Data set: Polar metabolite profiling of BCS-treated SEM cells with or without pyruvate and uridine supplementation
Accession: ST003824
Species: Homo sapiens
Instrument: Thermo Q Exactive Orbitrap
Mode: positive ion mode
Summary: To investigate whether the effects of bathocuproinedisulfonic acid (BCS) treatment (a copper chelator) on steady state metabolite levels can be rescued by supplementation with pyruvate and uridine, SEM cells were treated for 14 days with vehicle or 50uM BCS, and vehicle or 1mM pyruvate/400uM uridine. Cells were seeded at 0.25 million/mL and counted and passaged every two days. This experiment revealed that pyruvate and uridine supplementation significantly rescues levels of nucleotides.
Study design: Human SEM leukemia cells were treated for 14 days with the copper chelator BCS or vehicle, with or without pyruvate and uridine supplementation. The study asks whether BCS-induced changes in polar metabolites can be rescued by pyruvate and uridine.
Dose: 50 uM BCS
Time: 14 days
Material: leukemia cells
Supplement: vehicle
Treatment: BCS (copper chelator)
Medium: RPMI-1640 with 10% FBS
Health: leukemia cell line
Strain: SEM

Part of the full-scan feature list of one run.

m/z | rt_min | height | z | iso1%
195.052 | 9.03 | 1.4e5 | - | -
411.103 | 9.03 | 1.1e5 | - | -
177.027 | 9.03 | 8.8e4 | - | -
268.102 | 9.03 | 8.4e4 | - | -
432.568 | 9.03 | 7.8e4 | - | -
314.107 | 9.03 | 6.6e4 | - | -
338.340 | 9.06 | 5.1e5 | 1 | 29
144.982 | 9.06 | 4.9e5 | - | -
167.048 | 9.06 | 4.8e5 | - | -
97.028 | 9.06 | 2.8e5 | - | -
736.095 | 9.06 | 2.1e5 | - | -
861.105 | 9.06 | 1.9e5 | - | -
275.087 | 9.06 | 1.8e5 | - | -
405.206 | 9.06 | 1.6e5 | - | -
476.068 | 9.06 | 1.6e5 | - | -
284.096 | 9.06 | 1.4e5 | - | -
215.066 | 9.06 | 1.3e5 | - | -
374.039 | 9.06 | 1.2e5 | - | -
449.035 | 9.06 | 1.1e5 | - | -
307.064 | 9.06 | 9.8e4 | - | -
177.101 | 9.06 | 9.1e4 | - | -
986.121 | 9.06 | 6.4e4 | - | -
72.080 | 9.08 | 4.6e5 | - | -
414.058 | 9.08 | 3.7e5 | - | -
218.065 | 9.08 | 2.2e5 | - | -
115.039 | 9.08 | 2.1e5 | - | -
362.019 | 9.08 | 2.1e5 | - | -
222.096 | 9.08 | 1.3e5 | - | -
237.107 | 9.08 | 1.2e5 | - | -
562.097 | 9.08 | 1.2e5 | - | -
502.029 | 9.08 | 1.1e5 | - | -
456.059 | 9.08 | 8.5e4 | - | -
85.028 | 9.11 | 5.6e5 | - | -
206.065 | 9.11 | 4.9e5 | - | -
293.097 | 9.11 | 3.6e5 | - | -
386.091 | 9.11 | 3.4e5 | - | -
393.080 | 9.11 | 3.2e5 | - | -
324.090 | 9.11 | 3.0e5 | - | -
168.011 | 9.11 | 3.0e5 | - | -
133.060 | 9.11 | 2.9e5 | - | -
348.993 | 9.11 | 2.6e5 | - | -
376.066 | 9.11 | 1.8e5 | - | -
561.091 | 9.11 | 1.4e5 | - | -
418.959 | 9.11 | 1.4e5 | - | -
247.092 | 9.11 | 1.4e5 | - | -
552.100 | 9.11 | 1.3e5 | - | -
306.080 | 9.11 | 1.1e5 | - | -
294.081 | 9.11 | 1.0e5 | - | -
368.998 | 9.11 | 1.0e5 | - | -
170.045 | 9.11 | 9.9e4 | - | -
111.007 | 9.13 | 5.4e5 | - | -
374.128 | 9.13 | 3.9e5 | - | -
92.016 | 9.13 | 3.5e5 | - | -
146.044 | 9.13 | 3.4e5 | - | -
485.073 | 9.13 | 2.4e5 | - | -
171.054 | 9.13 | 1.3e5 | - | -
409.087 | 9.13 | 1.2e5 | - | -
316.058 | 9.13 | 1.0e5 | - | -
131.033 | 9.13 | 1.0e5 | - | -
458.084 | 9.13 | 9.2e4 | - | -
277.102 | 9.13 | 8.3e4 | - | -
126.055 | 9.13 | 6.6e4 | - | -
97.028 | 9.16 | 3.8e5 | - | -
413.035 | 9.16 | 3.4e5 | - | -
182.057 | 9.16 | 2.7e5 | - | -
248.034 | 9.16 | 2.4e5 | - | -
128.034 | 9.16 | 2.2e5 | - | -
214.995 | 9.16 | 2.1e5 | - | -
500.054 | 9.16 | 2.0e5 | - | -
426.045 | 9.16 | 2.0e5 | - | -
532.087 | 9.16 | 1.5e5 | - | -
192.138 | 9.16 | 1.4e5 | - | -
154.049 | 9.16 | 1.3e5 | - | -
338.093 | 9.16 | 7.8e4 | - | -
417.065 | 9.16 | 6.9e4 | - | -
131.046 | 9.18 | 4.6e5 | - | -
363.060 | 9.18 | 4.1e5 | - | -
430.062 | 9.18 | 3.8e5 | - | -
200.024 | 9.18 | 3.5e5 | - | -
258.519 | 9.18 | 2.1e5 | - | -
159.040 | 9.18 | 1.9e5 | - | -
415.061 | 9.18 | 1.7e5 | - | -
367.147 | 9.18 | 1.6e5 | - | -
218.995 | 9.18 | 1.4e5 | - | -
98.984 | 9.18 | 1.4e5 | - | -
229.117 | 9.18 | 1.1e5 | - | -
435.017 | 9.21 | 6.5e5 | - | -
147.068 | 9.21 | 5.4e5 | - | -
232.081 | 9.21 | 5.1e5 | - | -
209.076 | 9.21 | 4.2e5 | - | -
375.051 | 9.21 | 3.0e5 | - | -
272.042 | 9.21 | 3.0e5 | - | -
147.090 | 9.21 | 2.2e5 | - | -
163.132 | 9.21 | 2.0e5 | - | -
161.164 | 9.21 | 1.8e5 | - | -
149.117 | 9.21 | 1.3e5 | - | -
487.073 | 9.21 | 1.3e5 | - | -
258.071 | 9.21 | 9.4e4 | - | -
73.028 | 9.21 | 8.2e4 | - | -
284.028 | 9.23 | 6.0e5 | - | -
147.122 | 9.23 | 4.7e5 | - | -
176.066 | 9.23 | 3.9e5 | - | -
395.024 | 9.23 | 3.4e5 | - | -
742.087 | 9.23 | 3.3e5 | - | -
391.045 | 9.23 | 2.2e5 | - | -
412.087 | 9.23 | 1.5e5 | - | -
175.005 | 9.23 | 1.4e5 | - | -
75.031 | 9.23 | 1.3e5 | - | -
171.080 | 9.23 | 1.3e5 | - | -
89.059 | 9.23 | 1.0e5 | - | -
379.085 | 9.25 | 5.6e5 | - | -
158.153 | 9.25 | 4.2e5 | - | -
85.052 | 9.25 | 3.3e5 | - | -
112.039 | 9.25 | 2.9e5 | - | -
391.016 | 9.25 | 2.9e5 | - | -
377.026 | 9.25 | 1.7e5 | - | -
368.047 | 9.25 | 1.5e5 | - | -
370.095 | 9.25 | 1.5e5 | - | -
132.101 | 9.25 | 1.5e5 | - | -
120.055 | 9.25 | 1.2e5 | - | -
102.091 | 9.25 | 1.1e5 | - | -
220.081 | 9.28 | 2.4e5 | - | -
523.570 | 9.28 | 2.2e5 | - | -
80.049 | 9.28 | 2.1e5 | - | -
178.122 | 9.28 | 1.9e5 | - | -
507.124 | 9.28 | 1.6e5 | - | -
234.133 | 9.28 | 1.4e5 | - | -
570.071 | 9.28 | 1.4e5 | - | -
575.028 | 9.28 | 1.2e5 | - | -
261.060 | 9.28 | 8.2e4 | - | -
73.789 | 9.30 | 4.6e5 | - | -
135.101 | 9.30 | 4.6e5 | - | -
542.068 | 9.30 | 2.3e5 | - | -
588.082 | 9.30 | 2.1e5 | - | -
200.068 | 9.30 | 2.0e5 | - | -
276.039 | 9.30 | 2.0e5 | - | -
130.035 | 9.30 | 1.8e5 | - | -
431.559 | 9.30 | 1.5e5 | - | -
360.148 | 9.30 | 1.2e5 | - | -
124.039 | 9.30 | 1.0e5 | - | -
619.031 | 9.30 | 1.0e5 | - | -
567.048 | 9.33 | 4.3e5 | - | -
102.127 | 9.33 | 4.2e5 | - | -
372.042 | 9.33 | 3.9e5 | - | -
284.529 | 9.33 | 3.0e5 | - | -
847.125 | 9.33 | 1.9e5 | - | -
198.052 | 9.33 | 1.7e5 | - | -
419.108 | 9.33 | 1.5e5 | - | -
559.053 | 9.33 | 1.3e5 | - | -
73.788 | 9.33 | 1.2e5 | - | -
150.026 | 9.33 | 1.2e5 | - | -
133.051 | 9.33 | 1.2e5 | - | -
200.037 | 9.33 | 9.0e4 | - | -
492.112 | 9.35 | 5.6e5 | - | -
551.072 | 9.35 | 4.7e5 | 1 | 36
157.060 | 9.35 | 3.1e5 | - | -
376.036 | 9.35 | 2.5e5 | - | -
190.118 | 9.35 | 2.4e5 | - | -
483.107 | 9.35 | 1.6e5 | - | -
98.023 | 9.35 | 1.5e5 | - | -
259.091 | 9.35 | 1.4e5 | - | -
173.091 | 9.35 | 1.4e5 | - | -
322.075 | 9.35 | 1.3e5 | - | -
275.087 | 9.35 | 1.2e5 | - | -
566.057 | 9.35 | 1.2e5 | - | -
268.102 | 9.35 | 1.0e5 | - | -
410.071 | 9.38 | 3.5e5 | - | -
416.065 | 9.38 | 2.7e5 | - | -
317.076 | 9.38 | 1.9e5 | - | -
70.028 | 9.38 | 1.8e5 | - | -
305.058 | 9.38 | 9.6e4 | - | -
178.133 | 9.38 | 8.5e4 | - | -
552.099 | 9.38 | 6.1e4 | - | -
265.111 | 9.40 | 6.0e5 | 1 | 19
301.113 | 9.40 | 4.0e5 | - | -
155.042 | 9.40 | 3.6e5 | - | -
270.053 | 9.40 | 1.5e5 | - | -
686.090 | 9.40 | 1.2e5 | - | -
457.155 | 9.40 | 1.1e5 | - | -
122.071 | 9.40 | 9.6e4 | - | -
217.081 | 9.40 | 9.4e4 | - | -
568.052 | 9.40 | 8.4e4 | - | -
256.012 | 9.40 | 7.9e4 | - | -
415.078 | 9.40 | 7.5e4 | - | -
473.117 | 9.43 | 6.4e5 | 1 | 14
337.092 | 9.43 | 5.9e5 | - | -
347.070 | 9.43 | 5.7e5 | - | -
257.076 | 9.43 | 5.3e5 | - | -
743.083 | 9.43 | 5.1e5 | 1 | 39
693.128 | 9.43 | 4.1e5 | 1 | 28
184.073 | 9.43 | 3.1e5 | - | -
365.103 | 9.43 | 3.0e5 | - | -
90.091 | 9.43 | 3.0e5 | - | -
329.059 | 9.43 | 2.8e5 | - | -
188.055 | 9.43 | 2.5e5 | - | -
324.091 | 9.43 | 2.3e5 | - | -
333.068 | 9.43 | 2.2e5 | - | -
323.143 | 9.43 | 2.0e5 | - | -
321.091 | 9.43 | 1.6e5 | - | -
276.070 | 9.43 | 1.4e5 | - | -
